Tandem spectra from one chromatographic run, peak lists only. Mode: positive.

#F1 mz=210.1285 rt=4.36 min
122.0901 4.2;
136.1057 2.7;
147.0988 2.8;
148.1057 8.3;
149.0788 13.1;
149.1112 3.7;
150.0851 50.7;
151.0911 23.8;
163.1170 4.5;
164.1233 4.9;
191.0893 27.3;
192.0955 100.0;
193.1014 46.6;
210.1284 3.4

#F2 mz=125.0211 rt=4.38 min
60.9872 2.2;
78.9973 5.8;
79.0545 4.3;
88.9527 14.8;
92.9501 3.6;
93.0126 11.6;
97.0075 18.1;
97.0639 3.2;
97.0766 3.3;
107.0493 2.6;
111.0232 100.0;
125.0198 3.8

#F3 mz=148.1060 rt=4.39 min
84.9596 18.2;
88.0754 0.7;
102.9697 1.7;
106.9919 0.8;
111.0224 1.3;
120.0911 1.5;
121.0825 12.0;
122.1012 0.5;
125.0022 0.5;
146.0926 0.6;
148.1057 100.0

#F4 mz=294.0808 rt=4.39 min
56.9650 5.9;
84.9596 5.4;
178.0477 7.4;
179.0540 6.0;
196.0579 5.9;
197.0646 4.7;
219.0744 4.7;
220.0809 5.5;
248.0771 8.9;
265.0795 36.9;
266.0857 100.0;
283.0900 12.0;
284.0962 36.6;
294.0805 7.1

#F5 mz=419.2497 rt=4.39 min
147.1001 1.3;
148.1062 2.9;
149.0789 5.1;
149.1115 1.3;
150.0850 20.8;
151.0910 9.2;
163.1163 2.5;
164.1237 2.2;
191.0892 24.7;
192.0954 100.0;
193.1015 47.9;
194.1058 1.9;
210.1282 68.0;
211.1317 3.8

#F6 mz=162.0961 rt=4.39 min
56.9424 14.5;
72.9370 23.7;
74.9526 23.3;
86.9526 15.2;
88.9683 56.2;
90.9477 18.9;
104.9633 100.0;
105.9346 26.7;
118.9423 18.2;
132.9580 39.3;
134.0892 13.1;
136.1057 58.5;
137.1118 81.5;
150.9684 22.6

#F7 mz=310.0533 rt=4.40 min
134.0902 51.5;
135.0970 55.9;
136.1048 32.0;
137.1119 31.7;
147.0991 18.5;
148.1053 51.9;
149.1116 22.4;
248.0308 17.7;
264.0232 18.2;
281.0509 95.3;
282.0575 100.0;
292.0199 45.6;
293.0243 18.4;
310.0514 57.3

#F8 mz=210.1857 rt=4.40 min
122.0899 4.0;
136.1055 2.6;
147.0984 2.7;
148.1055 7.9;
149.0787 12.0;
149.1111 3.5;
150.0849 47.2;
151.0909 21.8;
163.1166 4.9;
164.1232 4.6;
191.0891 26.3;
192.0953 100.0;
193.1013 49.8;
194.1042 2.7

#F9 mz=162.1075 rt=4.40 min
84.9596 47.5;
88.9523 3.2;
98.9861 2.6;
102.9690 14.6;
120.9793 4.5;
132.0775 3.5;
133.0838 7.2;
134.0912 9.1;
135.0986 42.3;
136.1057 39.4;
144.0772 3.7;
145.0837 5.2;
148.9729 2.6;
162.1088 100.0

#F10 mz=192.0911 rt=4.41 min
122.0908 1.1;
123.0961 14.3;
146.0901 1.3;
147.0974 2.1;
148.1039 2.0;
149.1116 17.4;
150.0850 5.8;
151.0909 100.0;
151.1123 2.0;
152.0942 3.5;
173.0786 1.2;
174.0845 4.1;
175.0903 2.3

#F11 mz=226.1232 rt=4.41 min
134.0901 12.1;
135.0961 6.2;
136.0695 8.9;
137.0753 2.6;
161.0779 2.5;
161.1041 6.0;
162.0838 27.9;
162.1074 3.3;
163.0906 12.3;
179.1115 52.2;
180.1179 100.0;
181.1245 3.7;
209.0957 2.5;
226.1234 58.1

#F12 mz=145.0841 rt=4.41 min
56.9648 4.2;
84.9597 88.2;
98.9866 13.8;
99.0438 2.6;
102.9701 15.5;
116.9676 1.6;
116.9974 15.1;
117.0671 7.6;
118.0731 36.0;
119.0799 13.0;
120.9805 4.3;
130.9816 6.7;
135.0080 14.0;
145.0839 100.0

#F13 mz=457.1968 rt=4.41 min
178.0483 9.6;
248.0758 11.7;
265.0797 65.6;
266.0855 100.0;
267.0916 31.6;
283.0902 19.9;
284.0960 30.4;
285.1017 10.1;
321.0912 8.1;
411.1683 12.5;
412.1752 10.3;
438.1590 12.1;
439.1636 13.1;
455.1840 15.2

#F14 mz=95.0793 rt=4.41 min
65.0386 3.1;
67.0544 16.5;
68.0571 4.5;
85.9817 2.9;
95.0786 100.0

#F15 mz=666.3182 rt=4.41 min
192.0973 22.0;
193.1014 13.6;
210.1291 16.2;
248.0757 13.9;
265.0788 45.8;
266.0858 91.1;
267.0913 27.0;
284.0956 23.1;
438.1573 12.0;
439.1626 13.0;
455.1860 24.3;
456.1901 81.5;
457.1956 100.0;
458.1976 12.6

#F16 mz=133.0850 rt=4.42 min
84.9596 100.0;
88.0757 1.4;
102.9702 16.5;
120.9808 4.0

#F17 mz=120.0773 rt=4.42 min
61.0396 2.2;
71.9521 1.7;
78.9967 1.7;
79.0541 1.9;
84.9597 100.0;
88.9525 4.2;
93.0127 1.8;
93.0671 2.0;
94.0730 3.4;
95.0796 2.1;
102.9702 7.8;
104.9480 3.1;
106.9635 2.9;
111.0231 5.8

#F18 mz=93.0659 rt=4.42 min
56.9652 6.5;
61.0286 100.0;
91.0544 6.3;
93.0673 17.1

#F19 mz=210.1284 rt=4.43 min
122.0900 5.0;
147.0993 4.7;
148.1066 11.9;
149.0786 15.8;
149.1109 4.7;
150.0851 58.9;
150.1125 3.6;
151.0912 26.0;
163.1168 5.7;
164.1222 6.5;
191.0889 26.0;
192.0954 100.0;
193.1014 48.6;
210.1285 4.7

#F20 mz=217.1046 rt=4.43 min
56.9649 1.6;
84.9594 1.5;
141.0223 2.0;
154.9948 0.9;
159.0328 2.3;
167.0015 1.3;
173.0063 2.0;
185.0109 10.3;
186.9656 0.9;
189.0008 3.0;
199.0226 0.9;
202.9640 2.7;
203.0202 26.0;
217.1044 100.0

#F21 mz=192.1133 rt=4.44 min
122.0899 16.9;
123.0970 1.8;
145.0833 1.1;
147.0985 2.5;
148.1056 18.2;
149.0791 1.3;
149.1115 2.0;
150.0851 100.0;
151.0908 10.9;
173.0788 2.5;
174.0845 3.9

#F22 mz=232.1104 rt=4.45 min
84.9597 9.6;
96.0057 10.2;
174.1269 8.7;
183.9113 39.4;
186.0827 8.4;
187.0272 11.9;
199.9467 9.5;
201.9223 12.8;
203.9373 5.6;
214.0780 10.6;
215.0846 7.5;
217.9521 22.2;
219.0250 13.2;
232.1106 100.0

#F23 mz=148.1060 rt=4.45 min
78.9973 1.2;
84.9597 100.0;
88.0760 2.5;
97.0077 2.0;
102.9701 13.8;
106.9922 3.5;
111.0233 7.6;
120.9812 2.1;
121.0094 1.2;
121.0289 2.7;
121.0831 5.1;
125.0022 4.6;
139.0186 1.8;
148.1059 28.7

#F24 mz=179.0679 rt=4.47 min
72.9369 16.1;
84.9597 31.2;
90.9476 33.5;
103.9395 13.7;
104.9630 40.5;
118.9426 26.4;
119.0175 21.4;
122.9734 18.2;
132.9576 19.9;
132.9705 14.1;
136.9530 26.7;
147.9650 13.5;
150.9694 28.7;
179.0640 100.0

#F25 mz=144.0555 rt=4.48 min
56.0513 4.8;
84.9595 26.8;
85.9639 6.9;
118.0649 100.0;
132.9599 8.4

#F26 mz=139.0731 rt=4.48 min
74.0964 100.0;
80.9958 3.4;
84.9596 97.7;
88.9524 46.1;
96.0791 5.0;
97.0647 2.8;
102.9701 21.1;
106.9634 8.6;
111.0238 12.6;
112.9654 4.8;
114.0888 19.8;
120.9809 10.2;
125.0393 3.0;
139.0764 8.1

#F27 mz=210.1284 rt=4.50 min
122.0904 3.2;
136.1059 2.6;
147.0995 2.7;
148.1050 7.7;
149.0791 12.2;
149.1120 3.3;
150.0848 43.8;
151.0911 19.2;
163.1167 4.6;
164.1230 5.2;
174.0866 2.2;
191.0892 26.1;
192.0952 100.0;
193.1012 43.8

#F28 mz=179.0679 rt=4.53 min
72.9367 13.5;
84.9596 29.4;
90.9476 31.4;
104.9634 37.2;
118.9425 24.6;
119.0187 18.3;
122.9744 14.8;
132.9582 21.9;
132.9699 13.6;
136.9534 18.9;
147.9657 15.3;
150.9669 21.2;
159.0131 13.4;
179.0643 100.0

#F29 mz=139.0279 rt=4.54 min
74.0963 52.8;
84.9597 100.0;
88.9524 43.2;
93.0695 2.9;
97.0653 3.8;
102.9704 21.0;
106.9626 7.1;
111.0232 12.5;
114.0894 12.4;
120.9800 6.8;
121.0612 2.5;
124.9743 3.5;
125.0378 5.5

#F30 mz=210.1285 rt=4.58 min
122.0897 3.5;
145.9660 4.5;
147.0994 2.9;
148.1057 8.9;
149.0789 12.0;
149.1113 3.2;
150.0851 48.1;
151.0914 19.7;
163.1166 4.4;
163.9765 5.5;
164.1227 4.3;
191.0893 25.8;
192.0956 100.0;
193.1015 47.7

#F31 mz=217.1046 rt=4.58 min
84.9595 3.6;
141.0226 1.8;
144.9967 2.0;
160.9167 1.7;
170.9896 2.4;
173.0052 4.9;
183.9100 2.2;
185.0080 12.2;
186.9677 2.3;
188.9998 6.3;
199.0226 2.9;
202.9642 6.5;
203.0176 36.7;
217.1044 100.0

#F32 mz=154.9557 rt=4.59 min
84.9595 5.5;
86.9541 5.8;
90.9030 7.1;
95.0083 4.5;
99.0030 10.1;
104.9631 5.3;
106.9436 3.5;
108.9589 3.3;
113.0188 100.0;
122.9289 3.8;
123.0025 8.1;
127.0346 5.2;
140.9403 7.8;
141.0129 53.2

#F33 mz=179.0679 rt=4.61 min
72.9372 14.1;
84.9596 23.4;
90.9476 31.0;
104.9632 34.6;
118.9428 22.2;
119.0184 15.3;
122.9738 12.7;
132.9582 20.7;
132.9698 13.0;
136.9524 20.7;
147.9661 12.6;
150.9675 22.1;
159.0123 12.2;
179.0643 100.0

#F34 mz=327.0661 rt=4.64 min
98.9841 39.9;
174.9919 11.8;
195.0013 4.0;
213.0080 100.0;
213.0440 1.9;
214.0094 4.0;
218.8677 1.2;
223.0042 1.9;
227.0220 1.7;
251.0006 2.1;
294.9206 1.0;
327.0656 82.6

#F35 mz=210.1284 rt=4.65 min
145.9659 8.0;
148.1052 8.6;
149.0793 12.5;
149.9619 4.7;
150.0850 47.4;
150.9689 4.5;
151.0403 7.4;
151.0914 24.2;
163.1162 5.8;
163.9756 7.3;
164.1231 4.8;
191.0891 26.0;
192.0956 100.0;
193.1013 49.6

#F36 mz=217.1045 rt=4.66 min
84.9592 3.6;
159.0334 2.0;
160.9171 1.8;
173.0058 4.9;
185.0079 14.1;
186.9692 3.0;
189.0014 8.9;
189.0396 2.0;
198.9846 2.2;
199.0229 3.0;
202.9643 6.0;
203.0179 45.2;
204.0199 1.9;
217.1043 100.0

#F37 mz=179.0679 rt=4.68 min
72.9369 9.4;
84.9597 17.7;
90.9476 19.3;
104.9635 22.3;
116.9746 7.5;
118.9431 16.4;
119.0185 9.6;
132.9585 15.3;
136.9529 13.1;
147.0202 9.5;
147.9657 8.5;
150.9680 14.9;
159.0134 7.5;
179.0654 100.0

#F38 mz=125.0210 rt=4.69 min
78.9972 5.8;
79.0542 4.0;
80.8790 2.2;
88.9522 14.4;
93.0127 12.1;
97.0077 15.1;
97.0647 3.4;
97.0768 3.0;
106.9635 2.7;
111.0231 100.0

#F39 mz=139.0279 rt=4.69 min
74.0963 65.4;
84.9596 100.0;
88.9525 48.7;
93.0697 3.1;
96.0788 5.3;
97.0651 3.5;
102.9701 22.9;
106.9635 7.7;
111.0238 13.5;
112.9661 3.6;
114.0889 14.1;
120.9811 7.1;
125.0387 5.5

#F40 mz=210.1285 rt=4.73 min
84.9595 7.6;
145.9674 9.5;
148.1062 8.0;
149.0793 12.4;
149.9621 5.6;
150.0848 44.9;
150.9686 8.6;
151.0405 11.6;
151.0913 22.9;
163.9778 9.5;
177.9670 7.5;
191.0894 27.0;
192.0961 100.0;
193.1017 45.2

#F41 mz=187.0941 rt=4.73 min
80.9451 22.0;
88.0213 7.2;
98.9556 8.8;
113.0186 7.4;
116.9661 33.8;
130.9816 15.9;
131.9531 14.7;
141.0135 13.6;
144.9610 8.5;
144.9972 35.6;
154.9847 12.2;
159.9844 18.2;
172.9920 92.5;
187.0935 100.0

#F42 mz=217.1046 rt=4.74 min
84.9596 4.2;
144.9975 3.4;
154.9963 2.8;
157.0174 4.6;
170.9888 2.3;
173.0059 7.2;
175.0282 4.5;
185.0070 14.5;
186.9686 3.0;
189.0006 8.6;
199.0221 3.1;
202.9646 7.2;
203.0175 44.3;
217.1045 100.0

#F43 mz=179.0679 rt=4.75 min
72.9371 9.4;
84.9596 20.9;
90.9476 26.4;
103.9392 8.6;
104.9632 26.2;
118.9430 16.1;
119.0181 15.7;
122.9741 11.0;
132.9583 15.0;
136.9530 16.6;
147.9669 10.3;
150.9681 18.9;
159.0137 10.0;
179.0654 100.0

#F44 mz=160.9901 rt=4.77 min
96.9375 48.0;
98.9586 16.6;
114.9483 30.0;
115.0143 43.7;
116.9652 25.4;
127.0345 17.1;
129.0307 38.8;
130.9819 16.2;
132.9570 47.8;
132.9776 15.4;
146.9730 26.5;
146.9936 88.7;
147.0224 15.3;
159.0134 100.0

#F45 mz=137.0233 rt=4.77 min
74.0963 49.1;
84.9596 100.0;
88.9523 50.9;
93.0697 3.7;
96.0781 3.7;
97.0653 6.0;
102.9703 21.6;
106.9633 9.8;
111.0235 12.9;
112.9659 4.1;
114.0887 9.7;
120.9811 5.9;
124.9754 3.9;
125.0392 6.0

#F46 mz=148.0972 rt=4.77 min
84.9596 100.0;
88.0755 2.9;
88.9525 1.0;
97.0074 2.5;
102.9700 17.2;
106.9917 2.2;
111.0233 6.8;
120.9809 4.7;
121.0267 2.1;
125.0027 4.9;
134.9966 1.1;
139.0173 1.7;
148.0971 1.8

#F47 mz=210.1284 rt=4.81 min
84.9598 11.1;
90.9473 8.0;
145.9668 17.3;
149.0791 8.8;
149.9618 8.7;
150.0855 40.5;
150.9680 13.8;
151.0398 16.5;
151.0918 19.3;
163.9757 19.5;
177.9638 10.9;
191.0891 22.3;
192.0959 100.0;
193.1013 42.6

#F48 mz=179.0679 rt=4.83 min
72.9371 13.2;
84.9598 24.1;
90.9475 28.7;
103.9394 9.0;
104.9632 33.1;
118.9427 20.2;
119.0176 19.8;
122.9731 13.4;
132.9586 26.3;
136.9522 18.4;
147.9651 8.9;
150.9679 24.6;
159.0134 9.6;
179.0646 100.0

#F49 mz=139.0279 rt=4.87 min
74.0965 67.0;
84.9596 100.0;
88.9525 46.0;
93.0134 3.6;
93.0700 4.2;
96.0786 5.0;
97.0644 4.4;
102.9703 19.2;
106.9633 9.7;
111.0240 12.8;
112.9653 4.2;
114.0878 11.9;
120.9805 5.1;
125.0394 6.7

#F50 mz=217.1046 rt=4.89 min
84.9594 3.3;
144.9970 2.5;
154.9950 2.6;
170.9910 3.5;
173.0056 8.6;
183.9099 2.1;
185.0067 16.6;
186.9684 2.7;
189.0004 10.0;
199.0226 2.6;
202.9641 9.0;
203.0169 49.5;
204.0170 2.1;
217.1042 100.0

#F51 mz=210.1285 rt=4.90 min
84.9595 21.8;
90.9479 12.7;
132.9586 14.1;
145.9657 32.6;
149.9620 12.7;
150.0847 41.5;
150.9692 16.6;
151.0386 29.0;
151.0920 18.1;
163.9777 28.5;
177.9663 16.1;
191.0880 24.4;
192.0965 100.0;
193.1017 42.3

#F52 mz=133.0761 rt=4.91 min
56.9424 14.4;
68.9818 3.8;
72.9374 8.6;
74.9528 9.6;
86.9524 4.0;
86.9926 4.8;
88.9684 5.2;
90.9479 14.0;
102.9477 5.1;
104.9633 22.5;
118.9423 8.1;
119.0190 4.6;
122.9737 4.0;
133.0760 100.0

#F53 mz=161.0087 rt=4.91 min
96.9375 47.4;
98.9583 16.7;
114.9481 34.6;
115.0144 46.2;
116.9650 22.1;
127.0343 22.7;
129.0307 40.3;
132.9571 47.3;
132.9801 16.6;
146.9729 31.8;
146.9932 86.6;
147.0223 18.8;
159.0133 100.0;
161.0101 54.5

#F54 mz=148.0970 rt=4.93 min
84.9597 100.0;
88.0757 2.9;
97.0076 2.3;
102.9701 18.1;
106.9918 2.6;
111.0232 6.4;
120.9807 4.9;
121.0262 2.4;
125.0026 4.9;
139.0193 1.8;
148.0962 1.8

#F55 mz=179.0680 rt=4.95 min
72.9371 12.9;
74.9521 11.6;
84.9595 30.8;
90.9473 27.8;
104.9635 33.9;
118.9427 20.8;
119.0179 19.0;
122.9736 11.4;
132.9547 23.8;
136.9529 19.5;
147.9660 11.1;
150.9678 21.9;
159.0132 10.8;
179.0646 100.0

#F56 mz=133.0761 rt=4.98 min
56.9424 21.5;
68.9820 5.8;
72.9370 13.1;
74.9525 11.2;
86.9924 6.0;
88.9680 5.9;
90.9476 19.5;
102.9478 5.3;
104.9634 28.8;
105.0032 5.5;
118.9424 10.2;
119.0180 7.9;
122.9737 7.5;
133.0760 100.0

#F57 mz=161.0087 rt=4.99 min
96.9374 45.5;
98.9591 18.6;
114.9486 34.0;
115.0144 58.5;
116.9653 26.8;
127.0339 19.3;
129.0305 45.8;
130.9824 15.7;
132.9566 43.2;
146.9726 30.5;
146.9929 84.0;
147.0220 20.7;
159.0133 100.0;
161.0104 43.0

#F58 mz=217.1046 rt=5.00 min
84.9591 4.5;
129.0694 2.8;
154.9946 3.8;
170.9902 2.8;
173.0047 8.1;
185.0069 19.1;
186.9693 3.3;
187.0188 2.5;
189.0018 13.4;
189.0411 2.4;
199.0223 4.8;
202.9639 9.6;
203.0169 56.3;
217.1047 100.0

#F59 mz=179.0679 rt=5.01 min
72.9372 12.1;
84.9596 23.7;
90.9475 26.7;
104.9633 32.7;
118.9433 18.3;
119.0188 18.9;
122.9744 14.1;
132.9587 23.2;
136.9532 19.4;
147.0208 10.2;
147.9653 10.2;
150.9682 22.1;
159.0125 11.9;
179.0645 100.0

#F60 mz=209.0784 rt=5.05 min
84.9596 100.0;
98.9865 12.6;
101.9858 5.2;
102.9700 19.1;
116.9980 6.5;
144.9933 24.2;
145.9662 5.6;
149.0118 6.9;
163.0028 54.6;
163.9754 6.4;
177.0081 6.4;
181.0098 6.1;
192.0974 5.8;
209.0783 56.6

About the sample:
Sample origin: Mus musculus
Acquired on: Q Exactive HF
Study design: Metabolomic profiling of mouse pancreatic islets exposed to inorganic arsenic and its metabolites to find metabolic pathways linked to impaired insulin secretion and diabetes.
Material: pancreatic islets
Title: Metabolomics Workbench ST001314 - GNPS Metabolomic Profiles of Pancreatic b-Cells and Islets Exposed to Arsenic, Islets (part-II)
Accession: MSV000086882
